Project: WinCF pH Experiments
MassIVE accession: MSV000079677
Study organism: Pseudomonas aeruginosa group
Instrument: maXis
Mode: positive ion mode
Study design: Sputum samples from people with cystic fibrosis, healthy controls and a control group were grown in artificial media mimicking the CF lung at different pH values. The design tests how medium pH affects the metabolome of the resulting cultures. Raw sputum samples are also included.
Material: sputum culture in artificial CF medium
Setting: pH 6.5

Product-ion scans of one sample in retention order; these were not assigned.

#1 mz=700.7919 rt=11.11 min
[184.1309;100% / 520.6729;90% / 253.1510;64% / 521.6708;61% / 682.7764;56% / 502.6594;41% / 505.6655;38% / 697.8557;32% / 591.5677;30% / 166.1849;30% / 494.7219;30% / 590.5547;29% / 698.7776;29% / 111.1288;26% / 155.0570;26% / 698.8137;25% / 178.9276;25% / 502.7777;25%]

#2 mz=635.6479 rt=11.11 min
[635.6488;100% / 633.6378;73% / 495.5970;49% / 521.4693;25% / 523.4888;25% / 183.2342;22% / 633.8347;19% / 632.7991;17% / 496.6020;15% / 574.5927;14% / 476.4726;13% / 633.7179;13% / 478.4492;13% / 245.3061;13% / 454.6521;13% / 136.0625;12% / 339.4016;12% / 166.1490;12%]

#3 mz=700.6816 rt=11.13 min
[264.3090;100% / 520.5891;23% / 282.3213;19% / 265.3148;18% / 184.1005;17% / 252.3079;15% / 253.1108;13% / 283.3249;13% / 521.5936;11% / 605.6448;10% / 682.6619;10% / 101.0881;9% / 502.5784;9% / 325.3263;8% / 503.5714;8% / 681.7516;7% / 95.1002;7% / 300.3466;7%]

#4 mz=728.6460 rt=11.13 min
[279.1298;100% / 184.1013;59% / 297.1439;53% / 353.2155;51% / 686.5463;33% / 235.1312;28% / 280.1325;22% / 298.1465;20% / 207.1317;20% / 290.1911;19% / 339.3458;18% / 685.5379;17% / 205.1213;17% / 233.1205;17% / 409.2848;14% / 725.8931;14% / 726.6652;13% / 104.1248;13%]

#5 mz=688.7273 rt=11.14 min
[688.7310;100% / 685.5440;45% / 686.5525;28% / 109.1209;14% / 523.6812;14% / 291.3267;13% / 547.4203;12% / 548.5278;12% / 176.1207;11% / 559.4675;11% / 184.1055;11% / 280.2103;11% / 164.1708;11% / 222.1405;10% / 261.2287;10% / 678.4453;10% / 646.6047;10% / 194.1492;10%]

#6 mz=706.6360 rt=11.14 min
[184.1029;100% / 706.6421;49% / 607.4888;44% / 594.4976;28% / 551.4146;23% / 663.5563;21% / 703.6216;18% / 704.6428;18% / 264.3193;15% / 323.3442;14% / 86.1084;14% / 564.6254;14% / 392.3421;13% / 265.3139;12% / 153.1150;12% / 247.2137;12% / 563.6332;11% / 146.0715;11%]

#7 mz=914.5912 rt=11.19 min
[914.5919;100% / 522.5911;72% / 494.5582;66% / 912.7372;45% / 527.3803;44% / 420.2023;39% / 184.0677;39% / 534.5487;39% / 577.5215;37% / 418.1815;35% / 380.2502;32% / 780.5433;32% / 302.1369;30% / 419.1766;30% / 639.4939;30% / 340.2793;29% / 655.3399;29% / 576.5114;29%]

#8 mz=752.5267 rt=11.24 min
[709.4911;100% / 711.4967;78% / 184.1025;72% / 710.4960;56% / 712.4942;30% / 748.6492;18% / 279.1325;15% / 164.0340;13% / 247.2418;13% / 235.0955;12% / 353.2108;12% / 750.5689;11% / 524.6912;11% / 133.1057;10% / 180.0131;10% / 688.6232;10% / 354.3775;9% / 615.6360;9%]

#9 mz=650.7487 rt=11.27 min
[264.3109;100% / 286.1892;43% / 265.3163;37% / 350.2133;35% / 252.3091;34% / 434.3590;29% / 648.5706;25% / 647.5623;23% / 282.3240;22% / 304.2048;21% / 190.1517;20% / 462.3537;19% / 286.3562;19% / 360.2692;18% / 490.4335;18% / 378.2858;16% / 537.4696;16% / 322.2270;14%]

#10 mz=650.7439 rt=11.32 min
[264.3101;100% / 648.5557;83% / 647.5496;72% / 304.2024;39% / 265.3129;32% / 406.2862;31% / 286.1873;31% / 535.4100;18% / 462.3647;16% / 475.3693;16% / 536.4160;16% / 322.2181;16% / 252.3078;15% / 227.1822;14% / 587.5204;14% / 124.1066;13% / 379.3054;13% / 490.4312;13%]

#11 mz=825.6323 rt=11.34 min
[264.2688;100% / 630.6206;67% / 648.6307;62% / 184.0730;56% / 810.6790;42% / 618.6221;26% / 374.1613;26% / 282.2794;24% / 631.6205;24% / 632.6305;23% / 334.1643;22% / 649.6352;22% / 811.6902;20% / 279.0867;19% / 384.3871;18% / 265.2732;15% / 295.1210;13% / 522.6050;12%]

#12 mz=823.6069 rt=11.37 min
[264.2675;100% / 352.1768;80% / 184.0732;68% / 374.1570;57% / 648.6263;55% / 448.2340;44% / 334.1660;42% / 630.6221;38% / 392.1689;34% / 522.5943;30% / 302.1741;28% / 332.1472;26% / 464.3058;26% / 121.1035;25% / 252.2635;24% / 235.0943;23% / 279.0883;23% / 495.5740;22%]

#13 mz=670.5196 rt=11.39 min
[253.0706;100% / 264.2688;72% / 181.0478;51% / 309.1322;40% / 265.2697;36% / 207.0622;31% / 163.0712;31% / 383.2037;26% / 263.1208;24% / 235.0605;23% / 282.2813;20% / 253.2750;19% / 264.1569;17% / 192.0798;17% / 283.2823;16% / 631.6168;16% / 235.1309;15% / 668.6962;15%]

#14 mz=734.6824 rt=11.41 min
[184.1013;100% / 185.1044;13% / 734.6776;10% / 264.3138;6% / 533.5953;6% / 381.3008;5% / 239.1311;4% / 308.1962;4% / 258.1873;4%]

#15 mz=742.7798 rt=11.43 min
[251.1727;100% / 603.7267;52% / 269.1898;35% / 241.1513;24% / 308.2501;21% / 252.1732;19% / 239.1312;14% / 184.1346;14% / 603.7912;14% / 205.1527;13% / 381.3510;13% / 234.2275;11% / 235.1432;10% / 270.1944;10% / 253.1572;10% / 309.2731;9% / 223.1705;9% / 601.7219;9%]

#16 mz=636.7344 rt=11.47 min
[264.3140;100% / 265.3134;47% / 282.3253;38% / 252.3079;18% / 279.1639;17% / 250.2993;15% / 266.3165;13% / 142.1211;12% / 211.2455;12% / 101.0830;12% / 634.6983;12% / 109.1179;11% / 97.1134;11% / 95.0652;11% / 107.1004;10% / 265.0560;10% / 354.4258;10% / 362.1873;10%]

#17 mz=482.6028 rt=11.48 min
[258.3176;100% / 226.2877;74% / 230.2806;40% / 286.3543;30% / 259.3241;19% / 97.1139;17% / 84.0919;16% / 131.1119;15% / 480.3119;15% / 197.2451;15% / 414.3854;15% / 146.1260;14% / 250.2725;14% / 99.1304;14% / 219.8726;14% / 240.2998;14% / 260.3221;14% / 212.2652;14%]

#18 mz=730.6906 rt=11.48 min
[184.1010;100% / 264.3091;43% / 533.5871;26% / 294.1807;25% / 550.6027;24% / 265.3084;22% / 551.6058;20% / 252.3073;20% / 532.5859;20% / 712.6722;18% / 391.3468;15% / 286.3170;14% / 520.5836;12% / 534.6042;12% / 591.6597;11% / 535.6091;11% / 280.1757;11% / 125.0200;10%]

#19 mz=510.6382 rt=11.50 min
[508.6579;100% / 254.3202;23% / 286.3524;12% / 258.3182;11% / 381.3761;6% / 475.5287;6% / 183.1373;6% / 239.1705;5% / 282.3236;5% / 308.3742;5% / 85.0406;4%]

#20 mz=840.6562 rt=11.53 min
[297.0974;100% / 279.0864;68% / 184.0730;35% / 298.0996;29% / 235.0963;18% / 409.2232;17% / 280.0941;14% / 290.1424;13% / 410.2278;12% / 351.1061;11% / 261.0718;9% / 337.1449;9% / 207.0976;8% / 838.6341;8% / 336.1423;7% / 185.0717;7% / 264.2681;7% / 124.0865;7%]

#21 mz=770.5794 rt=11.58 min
[269.1036;100% / 184.0731;72% / 270.1038;66% / 251.0907;57% / 307.0807;47% / 325.0919;45% / 494.5694;42% / 770.5737;39% / 627.5292;35% / 381.1608;35% / 233.0814;28% / 252.0965;26% / 767.8150;25% / 272.1339;23% / 522.5914;23% / 495.5769;23% / 275.0866;23% / 146.9790;22%]

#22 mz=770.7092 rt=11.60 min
[269.1472;100% / 184.1031;61% / 307.1325;49% / 251.1353;42% / 325.1473;39% / 261.1215;27% / 263.1357;26% / 308.2013;25% / 270.1483;22% / 233.1176;22% / 241.1142;20% / 308.1383;19% / 147.0083;19% / 629.6422;16% / 723.6218;16% / 381.2964;15% / 221.1138;15% / 202.9361;15%]

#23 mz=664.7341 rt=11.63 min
[264.3132;100% / 252.3090;33% / 282.3271;32% / 661.5739;29% / 662.5754;27% / 628.7054;13% / 648.7334;12% / 521.5378;12% / 265.3148;11% / 662.8609;9% / 662.7214;9% / 629.7025;9% / 661.7542;9% / 549.4298;8% / 601.5333;8% / 377.2612;7% / 661.7111;7% / 293.3522;7%]

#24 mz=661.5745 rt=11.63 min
[264.3123;100% / 661.5735;93% / 252.3129;38% / 282.3278;31% / 225.1134;25% / 226.1146;21% / 227.1176;20% / 549.4343;18% / 521.5360;17% / 124.1091;17% / 659.7292;17% / 550.4374;17% / 601.5491;16% / 659.7114;16% / 149.1210;15% / 83.0971;15% / 166.1239;15% / 646.7410;15%]

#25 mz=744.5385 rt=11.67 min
[744.5384;100% / 251.0911;78% / 269.1015;47% / 241.0703;37% / 742.5161;34% / 308.1476;32% / 184.0723;28% / 311.1121;19% / 603.5338;19% / 381.2258;17% / 601.5208;16% / 259.0801;15% / 602.5248;15% / 233.0820;13% / 635.3597;13% / 575.3540;10% / 270.1086;10% / 247.0990;9%]

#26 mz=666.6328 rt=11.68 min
[264.2685;100% / 265.2710;33% / 282.2769;32% / 663.4686;22% / 252.2679;19% / 628.6057;13% / 630.6166;12% / 648.6301;11% / 646.6107;11% / 624.5500;10% / 211.2038;10% / 385.4040;9% / 283.2798;9% / 631.6207;9% / 384.3901;8% / 89.0611;8% / 537.5731;8% / 228.1264;7%]

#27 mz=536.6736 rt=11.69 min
[536.6746;100% / 284.3449;8% / 264.3156;3% / 262.3014;3% / 263.3044;2% / 285.3477;2% / 85.1152;2% / 265.3232;2% / 282.3299;2% / 534.6608;1% / 326.3978;1% / 520.6752;1% / 534.5520;1% / 280.3176;1% / 340.4184;1% / 520.6310;1% / 533.8671;1% / 81.0845;1%]

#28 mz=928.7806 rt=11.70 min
[928.7788;100% / 323.1702;58% / 184.1056;41% / 494.6549;34% / 848.7862;28% / 495.6523;25% / 661.5764;24% / 522.7037;23% / 495.3475;22% / 926.9049;22% / 324.1721;22% / 453.3350;22% / 926.8521;21% / 405.4582;21% / 523.6885;21% / 536.6727;21% / 565.4726;21% / 760.7117;21%]

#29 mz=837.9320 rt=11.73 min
[279.1898;100% / 297.2075;62% / 346.2913;61% / 364.3129;48% / 184.1398;35% / 365.3129;22% / 336.2687;21% / 347.2925;16% / 280.1924;15% / 235.1794;15% / 318.2884;13% / 780.8771;13% / 298.2064;12% / 301.2692;11% / 536.5175;10% / 337.2706;10% / 233.1714;9% / 300.2679;9%]

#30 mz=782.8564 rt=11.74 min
[184.1413;100% / 147.0355;21% / 782.8505;17% / 780.8331;11% / 723.7654;10% / 721.7402;10% / 597.7084;10% / 148.0367;9% / 185.1485;8% / 722.7506;7% / 600.7440;7% / 575.7065;6% / 144.1715;6% / 686.8479;5% / 781.1395;5% / 152.1458;5% / 606.8154;5% / 724.7653;5%]

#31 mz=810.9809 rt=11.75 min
[184.1415;100% / 749.7795;13% / 808.8893;13% / 808.9324;12% / 712.8881;7% / 184.1830;6% / 809.1917;6% / 311.1837;6% / 626.8143;6% / 177.1840;6% / 625.7377;6% / 125.0476;5% / 127.1642;5% / 798.6027;5% / 312.1893;5% / 185.1426;5% / 668.7919;5% / 142.0863;5%]

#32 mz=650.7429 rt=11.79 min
[264.3085;100% / 264.1632;79% / 282.3218;39% / 262.1469;34% / 282.1745;24% / 280.1594;21% / 265.3095;18% / 190.1491;18% / 633.7314;17% / 252.3085;14% / 292.3478;10% / 209.1472;10% / 265.1640;10% / 263.1484;10% / 614.7221;10% / 632.7357;10% / 647.5535;10% / 216.1333;10%]

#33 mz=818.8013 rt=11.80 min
[184.1010;100% / 638.7029;14% / 522.6765;11% / 656.7090;10% / 185.1051;9% / 536.6507;9% / 265.3139;9% / 282.3206;9% / 346.2158;8% / 364.2293;7% / 634.7128;7% / 264.3096;7% / 617.7034;6% / 815.9283;6% / 635.7171;6% / 616.6835;5% / 104.1203;5% / 523.6752;5%]

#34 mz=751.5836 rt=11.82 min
[320.1496;100% / 184.0721;51% / 748.5115;32% / 321.1563;27% / 747.4977;27% / 451.2894;26% / 251.0895;21% / 747.5663;20% / 338.1557;17% / 748.5712;16% / 749.5439;13% / 450.2839;12% / 494.5666;12% / 303.1414;11% / 322.1526;11% / 185.0785;10% / 454.4917;10% / 223.0340;10%]

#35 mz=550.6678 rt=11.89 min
[550.6655;100% / 534.5893;17% / 101.0757;15% / 282.3357;13% / 254.3010;10% / 268.3173;9% / 255.3094;8% / 298.3712;7% / 413.4506;6% / 98.1137;6% / 492.5886;6% / 196.0737;5% / 223.1124;5% / 464.5551;5% / 531.5425;5% / 368.4145;5% / 267.3077;5% / 506.6037;5%]

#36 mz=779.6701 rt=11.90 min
[184.0853;100% / 320.1722;71% / 146.9919;32% / 494.5977;27% / 723.5563;26% / 779.6783;26% / 599.5474;22% / 721.5339;21% / 185.0872;20% / 494.5596;15% / 466.5685;14% / 338.1854;14% / 523.6356;14% / 47.9540;13% / 124.1226;13% / 577.5605;13% / 483.5773;12% / 450.3279;12%]

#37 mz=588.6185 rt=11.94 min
[588.6198;100% / 189.1997;20% / 109.1177;19% / 81.0834;19% / 132.1169;16% / 187.1669;15% / 423.4646;15% / 151.1615;15% / 293.2540;15% / 270.3130;15% / 187.1125;14% / 309.3677;14% / 534.6752;14% / 402.4232;14% / 543.6024;14% / 545.5322;14% / 149.1566;13% / 124.1052;13%]

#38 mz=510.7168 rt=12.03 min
[510.7152;100% / 508.7342;64% / 492.7017;9% / 493.7115;6% / 494.7101;5% / 469.5197;4% / 287.2645;4% / 83.1102;3% / 151.1953;3% / 82.0966;3% / 466.6628;3% / 378.4548;3% / 508.3308;3% / 303.3098;3% / 390.7911;3% / 296.2224;3% / 437.9150;3%]

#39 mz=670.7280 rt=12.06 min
[670.7253;100% / 558.5665;21% / 239.1737;20% / 265.2687;15% / 559.5621;13% / 204.2039;12% / 337.3467;12% / 276.2178;11% / 118.1184;10% / 334.2379;9% / 415.3524;8% / 363.0473;8% / 281.2744;8% / 101.1042;7% / 631.8311;7% / 644.5328;7% / 189.1716;7% / 333.3161;7%]

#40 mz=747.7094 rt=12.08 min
[184.1056;100% / 747.7104;98% / 264.3159;64% / 320.2088;62% / 564.6412;41% / 745.6935;32% / 603.6393;30% / 265.3202;23% / 522.6966;22% / 605.6560;22% / 547.6238;20% / 546.6254;19% / 604.6480;15% / 633.5352;14% / 727.7114;14% / 302.1917;13% / 242.1236;12% / 744.9561;12%]

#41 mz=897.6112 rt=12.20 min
[563.3101;100% / 619.3806;70% / 675.4553;65% / 564.3207;39% / 149.0789;36% / 415.2327;34% / 579.6055;33% / 601.6047;32% / 575.5115;27% / 205.1458;25% / 620.3922;22% / 603.6203;21% / 729.3917;21% / 711.3860;20% / 895.8620;20% / 731.5338;20% / 730.4003;19% / 616.6099;19%]

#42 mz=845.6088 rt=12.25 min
[845.6104;100% / 184.0720;83% / 101.0683;25% / 494.5620;23% / 279.0887;21% / 843.5462;19% / 843.6135;19% / 783.5853;18% / 480.5155;16% / 163.8166;15% / 298.1060;14% / 252.0995;13% / 311.1186;13% / 217.0862;13% / 113.8638;13% / 280.1013;13% / 293.1023;13% / 843.7729;13%]

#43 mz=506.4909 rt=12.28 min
[447.2973;100% / 254.2781;69% / 492.5432;58% / 270.3195;57% / 286.3109;50% / 264.2747;49% / 250.2525;46% / 270.2835;43% / 256.2690;42% / 307.1346;40% / 258.2855;38% / 109.0956;36% / 143.1611;35% / 503.5064;34% / 446.7823;33% / 486.2740;33% / 405.3969;33% / 324.3560;30%]

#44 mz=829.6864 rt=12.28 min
[184.0729;100% / 630.6118;24% / 264.2658;21% / 648.6228;17% / 619.6260;16% / 649.6285;13% / 618.6093;13% / 104.0112;13% / 632.6261;13% / 232.2228;13% / 245.1012;12% / 295.2661;12% / 689.6535;12% / 602.6104;11% / 770.5149;11% / 121.1048;11% / 810.6656;11% / 185.0775;11%]

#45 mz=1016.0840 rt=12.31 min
[536.5758;100% / 480.5146;92% / 481.5169;47% / 522.5674;36% / 523.5612;33% / 482.5247;31% / 537.5810;30% / 494.5662;29% / 522.5884;28% / 494.5284;28% / 523.6036;23% / 495.5765;21% / 538.5905;17% / 483.5346;12% / 537.3224;11% / 937.5921;10% / 495.5369;10% / 160.9243;9%]

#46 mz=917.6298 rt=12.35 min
[917.6332;100% / 915.6002;45% / 494.5688;29% / 483.5313;27% / 314.2741;24% / 577.5172;24% / 603.5314;20% / 351.1039;20% / 392.1680;18% / 782.5513;17% / 352.1140;17% / 497.5646;17% / 780.4841;17% / 781.5762;16% / 779.5902;15% / 782.6903;15% / 121.0982;15% / 617.5145;15%]

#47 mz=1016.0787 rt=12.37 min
[536.5737;100% / 480.5115;75% / 481.5126;35% / 537.5759;33% / 522.5612;22% / 482.5224;16% / 522.5876;15% / 494.5629;13% / 494.5255;12% / 523.5999;8% / 483.5298;8% / 538.5822;8% / 495.5310;7% / 132.1016;5% / 1013.7181;5%]

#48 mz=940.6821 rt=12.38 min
[313.2683;100% / 940.6833;50% / 577.5130;45% / 339.2872;41% / 374.1551;40% / 494.5624;37% / 145.0478;23% / 881.7477;22% / 882.7551;21% / 466.5274;21% / 425.1718;19% / 351.1058;18% / 496.6801;18% / 407.1696;18% / 307.0807;17% / 392.1695;16% / 578.5325;15% / 879.7239;15%]

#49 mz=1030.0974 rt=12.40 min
[536.5742;100% / 494.5280;92% / 494.5616;60% / 495.5625;42% / 495.5285;36% / 537.5757;29% / 496.5502;10% / 538.5876;10% / 1027.7363;9% / 137.1131;9% / 510.5619;8% / 1026.7228;7% / 487.2368;7% / 511.5644;6% / 264.2704;6% / 508.5773;6% / 207.1272;5% / 880.7437;5%]

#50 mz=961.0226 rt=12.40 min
[480.5102;100% / 481.5146;25% / 482.5237;14% / 958.6480;8% / 483.5295;7% / 466.5326;6%]

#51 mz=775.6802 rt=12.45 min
[775.6826;100% / 494.6592;39% / 184.1073;38% / 495.6644;26% / 634.6918;23% / 773.7839;22% / 313.3423;19% / 633.6913;19% / 236.1799;15% / 522.6979;15% / 662.7356;15% / 439.3060;14% / 497.6733;13% / 166.1668;13% / 185.1118;13% / 254.1818;13% / 252.2489;12% / 240.2546;12%]

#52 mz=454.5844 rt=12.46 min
[203.2573;100% / 109.1225;91% / 124.1138;84% / 151.1365;84% / 119.1059;76% / 230.2897;75% / 207.1702;73% / 89.0727;71% / 98.1135;71% / 135.1402;71% / 173.0872;71% / 147.1452;70% / 452.3809;70% / 452.4654;68% / 165.1968;67% / 202.2545;67% / 234.0670;67% / 252.2486;67%]

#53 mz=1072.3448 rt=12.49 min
[536.6787;100% / 537.6821;38% / 538.6844;19% / 941.7889;7% / 212.1325;5% / 282.3300;5% / 536.7991;5% / 494.6628;5% / 255.2727;5% / 529.8780;5% / 501.3866;5% / 552.6274;5% / 617.4352;4% / 523.3224;4% / 151.1094;4% / 877.8009;4% / 907.9462;4%]

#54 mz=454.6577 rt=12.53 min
[454.6569;100% / 95.1177;14% / 452.6731;13% / 101.1078;6% / 217.2768;6% / 438.6597;5% / 173.1413;5% / 99.1145;5% / 199.2032;5% / 237.2148;5% / 411.8292;5% / 323.2784;5% / 147.1327;4% / 352.3891;4% / 347.3205;4% / 325.3873;4% / 423.5025;4% / 203.2560;4%]

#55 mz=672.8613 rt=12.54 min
[672.8657;100% / 139.1388;13% / 545.7279;12% / 118.1289;11% / 110.1123;11% / 480.6798;11% / 197.2270;10% / 193.1190;10% / 279.2592;9% / 369.2580;9% / 393.4235;9% / 136.1067;9% / 508.7646;9% / 494.7453;8% / 132.1555;8% / 433.4328;8% / 121.1626;8% / 208.2122;8%]

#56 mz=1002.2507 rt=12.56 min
[522.6791;100% / 523.6837;50% / 524.6915;13% / 536.6640;11% / 941.7643;10% / 461.3072;9% / 118.1085;9% / 481.6521;9% / 130.1179;6% / 313.3255;6% / 524.6558;6% / 643.6431;6% / 538.6781;6% / 372.1592;6% / 775.6349;6% / 525.6491;6% / 521.5370;5% / 348.7710;5%]

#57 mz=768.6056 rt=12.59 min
[480.5447;100% / 627.5748;66% / 628.5809;37% / 623.5439;33% / 624.5506;32% / 481.5491;30% / 482.5596;28% / 184.0858;25% / 164.0174;22% / 101.0752;21% / 285.1156;20% / 279.1017;20% / 221.0950;19% / 482.3650;19% / 341.3328;19% / 468.4005;16% / 381.1781;16% / 313.2888;15%]

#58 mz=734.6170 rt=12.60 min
[184.0851;100% / 480.5430;34% / 734.6175;26% / 481.5509;18% / 536.6159;13% / 256.3131;12% / 185.0871;12% / 127.1569;11% / 494.5979;11% / 732.8672;11% / 154.1116;10% / 454.5306;9% / 467.5662;9% / 197.1698;9% / 331.3355;9% / 269.2667;9% / 166.1027;8% / 286.3333;8%]

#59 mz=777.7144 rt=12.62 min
[184.1117;100% / 777.7106;81% / 775.7017;73% / 264.3251;29% / 494.6585;28% / 536.6856;28% / 495.6722;26% / 185.1158;22% / 721.6272;22% / 774.7891;22% / 120.9952;20% / 147.0135;20% / 662.7441;20% / 575.6237;20% / 265.3344;18% / 498.4260;17% / 239.2537;16% / 421.3448;16%]

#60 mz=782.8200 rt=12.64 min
[184.1316;100% / 782.8223;42% / 339.3954;27% / 780.8036;19% / 227.2045;15% / 482.6870;15% / 480.6699;14% / 683.8044;12% / 603.7278;12% / 685.2974;12% / 749.8720;11% / 137.1394;11% / 330.6606;11% / 781.0815;11% / 682.7755;11% / 214.2191;11% / 123.1545;11% / 147.0273;11%]

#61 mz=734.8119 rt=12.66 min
[184.1331;100% / 480.6746;36% / 495.7300;15% / 494.7295;15% / 591.7725;13% / 185.1372;13% / 496.7088;11% / 592.7499;9% / 481.6702;9% / 536.7505;9% / 179.1827;9% / 466.6854;9% / 153.1808;9% / 214.2029;8% / 391.2882;8% / 160.1482;7% / 413.4760;7% / 482.6853;7%]

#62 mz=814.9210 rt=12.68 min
[184.1264;100% / 185.1300;12% / 480.6695;7% / 494.7109;7% / 536.7308;6% / 814.9196;6% / 50.0325;5% / 811.8608;5% / 89.0854;5% / 104.1388;5% / 522.7534;4%]

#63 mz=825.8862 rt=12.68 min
[184.1240;100% / 536.7292;60% / 537.7390;44% / 766.8079;36% / 291.3151;25% / 279.1698;24% / 381.2608;22% / 265.1461;21% / 297.1797;20% / 825.8933;18% / 293.3358;18% / 485.4163;18% / 289.2691;16% / 538.7326;16% / 223.1197;16% / 497.5233;15% / 366.4448;15% / 643.7686;15%]

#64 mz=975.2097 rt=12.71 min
[480.5784;100% / 481.5820;48% / 630.7157;26% / 972.8057;26% / 184.0963;18% / 836.7925;18% / 971.8085;18% / 265.3022;17% / 910.8155;14% / 905.8666;14% / 589.5746;13% / 269.7298;13% / 592.6500;13% / 310.8151;13% / 217.1781;12% / 238.1054;12% / 256.9015;12% / 101.0844;12%]

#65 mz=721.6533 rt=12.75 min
[184.1003;100% / 605.6375;55% / 721.6505;48% / 719.9200;42% / 718.9335;27% / 717.9139;24% / 436.3393;24% / 380.2931;23% / 480.5829;20% / 613.5140;20% / 608.5128;18% / 683.3316;17% / 325.1924;17% / 385.2637;16% / 224.1998;16% / 241.1573;16% / 135.1346;15% / 717.6102;15%]

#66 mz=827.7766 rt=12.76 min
[184.0997;100% / 264.3053;30% / 381.2114;21% / 648.7290;19% / 252.3120;17% / 825.7675;17% / 307.1253;15% / 325.1445;15% / 630.7090;15% / 382.2192;14% / 766.6747;14% / 536.6561;14% / 825.7819;13% / 162.1305;12% / 767.6896;12% / 139.1833;11% / 618.7101;11% / 649.7221;11%]

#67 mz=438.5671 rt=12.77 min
[124.1410;100% / 215.0904;99% / 144.1068;96% / 123.1330;94% / 101.0836;86% / 112.1205;83% / 252.3030;83% / 436.5152;82% / 310.1664;81% / 112.8458;78% / 344.2634;78% / 144.1259;77% / 230.0991;77% / 436.3353;77% / 168.1181;73% / 232.1785;71% / 255.1544;71% / 303.3075;68%]

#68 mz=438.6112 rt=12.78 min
[183.2363;100% / 67.0153;87% / 378.4071;84% / 400.3143;83% / 151.9973;77% / 130.0933;76% / 344.3499;74% / 170.1364;73% / 276.2769;71% / 397.3485;71% / 184.1551;70% / 355.1354;70% / 189.1773;67% / 121.1591;64% / 93.0889;63% / 239.2190;61% / 436.5068;61% / 121.1263;60%]

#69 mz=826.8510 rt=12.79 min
[184.1181;100% / 264.3315;42% / 381.2466;39% / 826.8606;31% / 307.1560;29% / 766.7689;26% / 536.7099;22% / 824.8504;19% / 630.7709;19% / 409.3168;19% / 689.8208;18% / 263.1577;17% / 282.3526;17% / 537.7238;17% / 125.0323;16% / 648.7866;16% / 631.7722;16% / 247.1586;16%]

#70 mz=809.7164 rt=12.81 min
[184.1006;100% / 264.3075;26% / 279.1247;26% / 712.7266;19% / 809.7155;19% / 273.2639;19% / 282.3211;18% / 673.7334;18% / 147.0029;16% / 625.6083;15% / 465.3216;14% / 807.6561;14% / 711.7436;13% / 129.8696;13% / 523.6733;12% / 522.5703;12% / 626.6118;12% / 109.1182;12%]

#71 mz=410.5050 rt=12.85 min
[410.5048;100% / 158.1825;26% / 119.1047;20% / 195.1586;18% / 180.1374;15% / 294.2560;14% / 158.2040;13% / 172.1486;13% / 201.1950;13% / 149.0461;13% / 149.1529;13% / 275.2082;13% / 93.0872;12% / 366.3583;12% / 289.1832;12% / 351.2774;12% / 281.2599;12% / 96.1015;11%]

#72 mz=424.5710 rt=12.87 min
[200.2559;100% / 86.1205;19% / 109.1222;19% / 177.1417;18% / 106.0947;17% / 179.0387;17% / 101.1029;16% / 277.3277;16% / 353.3956;16% / 166.1409;15% / 95.1131;15% / 210.2223;15% / 227.2659;15% / 135.1596;15% / 294.0914;15% / 299.1590;15% / 377.3257;15% / 179.2249;14%]

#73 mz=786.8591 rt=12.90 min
[184.1330;100% / 279.1795;21% / 353.2742;17% / 297.1942;15% / 786.8527;13% / 280.1823;10% / 235.1726;9% / 185.1369;7% / 784.8345;6% / 522.7665;5% / 241.1517;4% / 164.0629;4%]

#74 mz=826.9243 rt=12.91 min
[184.1349;100% / 307.1819;45% / 766.8258;28% / 381.2831;26% / 628.8065;24% / 630.8207;23% / 646.8243;23% / 325.2024;23% / 642.7988;19% / 822.9304;18% / 629.8147;18% / 826.9245;18% / 767.8197;17% / 548.6093;17% / 494.7242;16% / 536.8633;16% / 297.1915;16% / 308.1811;16%]
